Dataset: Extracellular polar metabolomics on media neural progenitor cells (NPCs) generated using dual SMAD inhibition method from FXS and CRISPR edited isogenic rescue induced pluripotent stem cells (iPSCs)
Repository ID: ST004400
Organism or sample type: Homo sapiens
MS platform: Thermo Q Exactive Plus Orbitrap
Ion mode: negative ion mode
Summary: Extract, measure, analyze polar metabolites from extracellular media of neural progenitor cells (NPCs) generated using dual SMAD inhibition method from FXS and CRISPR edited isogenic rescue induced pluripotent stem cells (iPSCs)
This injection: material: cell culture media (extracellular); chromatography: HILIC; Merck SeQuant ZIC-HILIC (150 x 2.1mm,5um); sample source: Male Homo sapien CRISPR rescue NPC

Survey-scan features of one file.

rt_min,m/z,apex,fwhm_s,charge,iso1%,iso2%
8.60,122.035,1.5e6,6,-,-,-
8.60,148.050,1.4e6,6,-,-,-
8.60,121.051,1.4e6,6,-,-,-
8.60,92.024,1.2e6,6,-,-,-
8.60,118.040,1.2e6,6,-,-,-
8.60,157.051,1.2e6,6,-,-,-
8.60,134.035,1.2e6,6,-,-,-
8.60,136.050,1.1e6,6,-,-,-
8.60,163.061,1.1e6,6,-,-,-
8.60,171.067,1.1e6,6,-,-,-
8.60,120.056,1.0e6,6,-,-,-
8.60,130.040,9.7e5,6,-,-,-
8.60,133.050,9.5e5,9,1,6,-
8.60,159.067,9.3e5,6,-,-,-
8.60,90.008,8.9e5,19,-,-,-
8.60,105.045,8.5e5,6,-,-,-
8.60,186.078,8.1e5,6,-,-,-
8.60,108.019,8.1e5,6,-,-,-
8.60,147.067,7.8e5,6,-,-,-
8.60,150.066,7.4e5,6,-,-,-
8.62,278.001,1.8e6,12,-,-,-
8.65,74.023,5.2e6,13,1,2,-
8.67,146.045,4.3e7,11,1,6,1
8.67,102.055,4.8e6,11,1,4,-
8.67,130.086,8.6e5,7,-,-,-
8.72,174.040,4.3e6,11,1,6,-
8.74,101.023,1.4e6,6,1,7,-
8.77,89.023,3.3e6,17,-,-,-
8.79,94.979,2.6e7,16,-,-,-
8.86,132.029,1.7e7,14,1,4,-
8.86,101.023,1.2e6,6,-,-,-
8.86,115.002,8.4e5,33,-,-,-
8.89,76.969,6.7e6,19,-,-,-
8.89,107.035,3.5e6,9,-,-,-
8.89,88.039,2.4e6,17,1,4,-
8.89,113.023,1.7e6,36,1,6,-
8.93,125.023,2.0e6,13,-,-,-
8.98,94.979,2.5e7,10,-,-,-
8.98,101.023,1.0e6,7,-,-,-
9.01,208.934,9.0e5,89,-,-,-
9.05,125.023,2.0e6,9,-,-,-
9.05,96.976,9.6e5,13,-,-,-
9.08,94.979,2.7e7,9,-,-,-
9.08,117.018,1.2e6,7,1,8,-
9.08,112.039,1.1e6,36,1,8,-
9.15,87.007,1.9e6,19,1,4,-
9.17,175.024,1.8e6,23,1,7,-
9.20,107.035,3.5e6,17,-,-,-
9.22,76.969,7.0e6,20,-,-,-
9.25,94.979,2.4e7,6,-,-,-
9.25,113.023,1.2e6,14,-,-,-
9.27,145.061,8.1e5,49,-,-,-
9.29,94.979,2.6e7,12,-,-,-
9.29,89.023,3.1e6,80,-,-,-
9.29,101.023,1.2e6,7,-,-,-
9.29,75.007,9.9e5,13,-,-,-
9.29,96.976,9.8e5,12,-,-,-
9.32,128.034,2.6e6,19,-,-,-
9.34,107.035,2.4e6,6,-,-,-
9.34,125.023,2.0e6,85,-,-,-
9.37,239.016,3.0e6,15,-,-,-
9.41,107.035,2.3e6,6,-,-,-
9.44,113.023,1.0e6,10,-,-,-
9.46,94.979,2.7e7,10,-,-,-
9.46,117.018,9.9e5,17,-,-,-
9.46,130.086,8.3e5,43,-,-,-
9.46,88.039,8.0e5,53,-,-,-
9.49,76.969,6.8e6,12,-,-,-
9.51,96.976,9.1e5,9,-,-,-
9.58,107.035,2.2e6,6,-,-,-
9.65,94.979,2.6e7,10,-,-,-
9.68,179.055,7.9e6,14,1,7,1
9.68,107.035,3.4e6,23,-,-,-
9.68,128.034,2.2e6,7,-,-,-
9.68,121.040,7.6e5,24,-,-,-
9.68,115.002,7.5e5,50,-,-,-
9.70,87.007,9.7e5,10,-,-,-
9.75,117.018,9.6e5,19,-,-,-
9.77,94.979,2.5e7,9,-,-,-
9.77,133.013,3.8e6,27,1,6,-
9.77,101.023,9.6e5,19,-,-,-
9.77,96.976,9.3e5,7,-,-,-
9.80,113.023,1.1e6,49,-,-,-
9.82,76.969,6.4e6,19,-,-,-
9.85,128.034,2.1e6,36,-,-,-
9.85,174.954,1.2e6,121,-,-,-
9.85,96.976,9.7e5,4,-,-,-
9.87,94.979,2.6e7,10,-,-,-
9.87,172.957,1.8e7,121,-,-,-
9.87,154.946,6.9e6,91,-,-,-
9.87,75.007,1.0e6,69,-,-,-
9.94,232.924,3.7e6,115,-,-,-
9.94,155.946,7.9e5,116,-,-,-
9.96,173.957,1.9e6,121,-,-,-
9.96,96.976,9.3e5,10,-,-,-
9.99,76.969,6.6e6,7,-,-,-
10.02,263.097,1.4e6,31,-,-,-
10.04,94.979,2.6e7,10,-,-,-
10.04,133.013,2.5e6,50,-,-,-
10.04,281.108,1.9e6,29,1,14,-
10.06,117.018,8.7e5,11,-,-,-
10.11,91.029,8.8e5,19,-,-,-
10.13,76.969,5.7e6,4,-,-,-
10.20,94.979,2.5e7,10,-,-,-
10.23,76.969,6.2e6,7,-,-,-
10.23,106.040,5.8e6,14,-,-,-
10.25,91.029,8.9e5,10,-,-,-
10.28,107.035,4.5e6,17,1,5,-
10.28,121.051,1.0e6,19,-,-,-
10.28,118.040,8.2e5,30,-,-,-
10.28,157.051,7.8e5,19,1,10,-
10.30,134.046,8.1e6,9,-,-,-
10.32,76.969,5.8e6,10,-,-,-
10.32,117.018,8.1e5,10,-,-,-
10.33,440.133,2.8e6,13,1,21,3
10.37,94.979,2.3e7,9,-,-,-
10.37,199.969,2.0e6,13,-,-,-
10.40,89.023,2.6e6,29,-,-,-
10.44,107.035,4.1e6,12,-,-,-
10.44,145.051,1.6e6,10,1,8,-
10.44,83.024,1.2e6,19,-,-,-
10.44,148.051,8.8e5,29,-,-,-
10.44,122.035,8.1e5,9,-,-,-
10.44,91.029,7.9e5,13,-,-,-
10.44,92.024,7.5e5,9,-,-,-
10.47,154.946,6.4e6,6,-,-,-
10.49,94.979,2.4e7,10,-,-,-
10.49,76.969,6.2e6,17,-,-,-
10.49,96.976,8.9e5,32,-,-,-
10.59,154.946,6.5e6,10,-,-,-
10.59,101.023,8.6e5,6,-,-,-
10.61,109.040,1.8e6,13,1,7,3
10.61,75.007,8.8e5,9,-,-,-
10.61,91.029,8.7e5,7,-,-,-
10.64,181.071,1.2e7,6,-,-,-
10.64,134.046,8.1e6,6,-,-,-
10.64,292.892,1.4e6,112,-,-,-
10.64,113.023,1.4e6,16,-,-,-
10.64,121.040,1.3e6,60,-,-,-
10.64,310.902,1.0e6,115,-,-,-
10.64,193.071,9.6e5,6,-,-,-
10.68,91.029,8.4e5,9,-,-,-
10.71,75.007,7.7e5,9,-,-,-
10.78,96.959,1.1e7,4,-,-,-
10.78,406.903,4.8e6,5,1,20,12
10.78,135.944,1.9e6,7,-,-,-
10.78,484.880,1.6e6,4,1,26,18
10.78,137.939,7.9e5,7,-,-,-
10.83,128.034,1.9e6,53,-,-,-
10.83,270.926,1.0e6,13,-,-,-
10.85,94.979,2.3e7,6,-,-,-
10.85,216.909,7.4e5,13,-,-,-
10.88,194.927,7.0e6,7,-,-,-
10.88,138.970,5.5e6,12,1,2,5
10.88,133.013,2.9e6,12,-,-,-
10.90,96.959,7.8e7,9,-,-,-
10.90,174.937,1.2e7,10,-,-,-
10.90,98.955,3.9e6,10,-,-,-
10.90,101.023,9.0e5,13,-,-,-
10.90,176.933,7.5e5,10,-,-,-
10.90,175.936,7.4e5,9,1,22,-
10.95,252.915,5.8e6,12,-,-,-
10.97,154.946,2.1e6,4,-,-,-
10.97,348.903,7.7e5,13,1,16,14
10.98,325.184,7.7e5,22,1,21,-
11.00,135.944,2.4e6,7,-,-,-
11.00,137.939,9.9e5,7,-,-,-
11.00,311.169,8.6e5,13,1,20,6
11.00,406.903,5.9e6,6,1,21,13
11.00,484.880,2.0e6,5,1,25,18
11.02,75.007,8.1e5,17,-,-,-
11.02,208.934,7.6e5,81,-,-,-
11.04,94.979,2.5e7,10,-,-,-
11.09,107.035,3.7e6,13,-,-,-
11.09,83.024,1.1e6,16,-,-,-
11.09,121.040,8.8e5,20,-,-,-
11.14,94.979,2.3e7,9,-,-,-
11.14,154.946,6.1e6,13,-,-,-
11.14,76.969,5.9e6,22,-,-,-
11.16,96.976,8.5e5,4,-,-,-
11.24,107.035,2.7e6,6,-,-,-
11.31,292.892,1.4e6,87,-,-,-
11.31,121.040,7.4e5,7,-,-,-
11.33,107.035,3.0e6,6,-,-,-
11.33,96.976,8.8e5,12,-,-,-
11.43,94.979,2.6e7,12,-,-,-
11.43,310.902,1.0e6,87,-,-,-
11.55,94.979,2.0e7,6,-,-,-
11.67,94.979,2.4e7,12,-,-,-
11.67,134.046,8.6e6,65,-,-,-
11.69,76.969,5.8e6,17,-,-,-
11.89,134.046,8.6e6,7,-,-,-
11.91,154.946,5.5e6,7,-,-,-
11.91,76.969,5.1e6,10,-,-,-
12.01,94.979,2.1e7,10,-,-,-
12.03,76.969,5.2e6,9,-,-,-
12.13,134.046,8.8e6,7,-,-,-
12.15,94.979,2.1e7,10,-,-,-
12.18,76.969,5.0e6,9,-,-,-
12.20,154.946,5.4e6,4,-,-,-
